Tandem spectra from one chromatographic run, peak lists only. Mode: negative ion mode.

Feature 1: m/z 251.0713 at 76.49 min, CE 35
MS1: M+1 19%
180.1148 <3>
181.1033 <2>
182.9637 <5>
193.0020 <2>
207.9808 <9>
209.1209 <13>
210.1284 <6>
214.8501 <5>
216.9144 <10>
223.1195 <35>
224.1447 <100>
233.1574 <4>
233.9373 <6>
237.2170 <5>

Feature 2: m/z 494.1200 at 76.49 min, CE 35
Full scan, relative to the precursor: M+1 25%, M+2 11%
282.2325 <2>
424.4560 <2>
449.2086 <3>
450.3464 <3>
455.3131 <20>
456.2314 <100>
457.2725 <63>
458.2408 <77>
459.1787 <3>
475.3803 <3>
476.2126 <2>
479.4565 <3>

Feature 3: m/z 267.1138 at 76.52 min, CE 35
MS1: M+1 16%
224.0930 <3>
239.1373 <4>
249.1176 <3>
252.0968 <100>

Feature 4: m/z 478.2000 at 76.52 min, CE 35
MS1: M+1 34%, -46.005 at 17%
180.1098 <3>
224.0355 <3>
241.0170 <4>
253.1515 <23>
279.2365 <20>
280.2262 <52>
281.2139 <5>
285.1855 <19>
388.1706 <2>
389.9029 <2>
406.2975 <7>
432.2485 <7>
434.2286 <19>
442.1338 <7>
450.3690 <20>
460.3349 <100>
461.4614 <2>
463.2238 <2>
464.2719 <3>

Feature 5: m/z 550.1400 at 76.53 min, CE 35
201.7771 <19>
219.9035 <68>
234.0939 <3>
256.9539 <7>
258.0917 <2>
338.0924 <4>
344.1697 <10>
372.2268 <3>
409.8116 <3>
422.0093 <2>
449.1877 <3>
453.6682 <16>
454.2977 <100>
469.8374 <5>
476.3848 <4>
482.4647 <2>
490.4080 <30>
502.3060 <3>
503.7996 <8>
504.4238 <2>
511.4948 <4>
512.2600 <4>
513.4865 <13>
514.2614 <54>
531.4476 <7>
532.0517 <6>
533.1403 <3>
534.3600 <9>
535.5138 <3>

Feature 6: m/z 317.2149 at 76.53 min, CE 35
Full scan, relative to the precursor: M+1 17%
299.2299 <100>
301.3424 <3>

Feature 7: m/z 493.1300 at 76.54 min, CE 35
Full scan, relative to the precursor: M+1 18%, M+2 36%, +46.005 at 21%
312.2118 <3>
447.1370 <5>
448.3663 <3>
454.2144 <35>
455.2490 <40>
456.2405 <100>
457.2325 <77>
458.2153 <4>
475.0323 <3>
478.2728 <4>

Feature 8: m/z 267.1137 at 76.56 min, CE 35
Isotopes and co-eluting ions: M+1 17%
224.1481 <2>
239.1619 <4>
249.2867 <3>
252.0716 <100>

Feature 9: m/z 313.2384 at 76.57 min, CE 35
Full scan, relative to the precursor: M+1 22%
143.0930 <3>
169.1495 <11>
171.1934 <3>
181.1540 <10>
183.2126 <10>
185.0596 <7>
195.2144 <4>
197.1936 <2>
199.1557 <6>
251.2147 <7>
253.1827 <4>
258.2379 <2>
267.2877 <3>
269.1801 <12>
277.2440 <22>
293.3241 <8>
295.2032 <100>
295.8606 <2>
297.1407 <5>
298.1635 <3>

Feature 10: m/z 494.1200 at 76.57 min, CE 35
448.1625 <3>
455.2179 <18>
456.2339 <100>
457.2357 <36>
458.3207 <60>
459.2507 <5>
466.4145 <2>
475.0354 <3>
476.1454 <4>
479.3479 <3>

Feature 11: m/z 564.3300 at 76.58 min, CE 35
201.8262 <3>
279.2415 <6>
344.1716 <2>
458.3645 <3>
503.2592 <12>
504.4108 <100>
518.1911 <3>
528.0745 <10>
546.3143 <6>

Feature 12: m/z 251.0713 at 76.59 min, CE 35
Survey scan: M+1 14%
96.9990 <2>
167.0914 <3>
207.1648 <2>
208.1363 <3>
209.1282 <24>
214.9495 <2>
216.0045 <2>
216.9041 <9>
221.2709 <4>
223.0856 <35>
224.0537 <100>
233.8431 <4>
234.9708 <2>
236.0802 <3>

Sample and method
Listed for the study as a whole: food metagenome, blank sample
Acquired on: LTQ-FT (Thermo Fisher Scientific)
Sample: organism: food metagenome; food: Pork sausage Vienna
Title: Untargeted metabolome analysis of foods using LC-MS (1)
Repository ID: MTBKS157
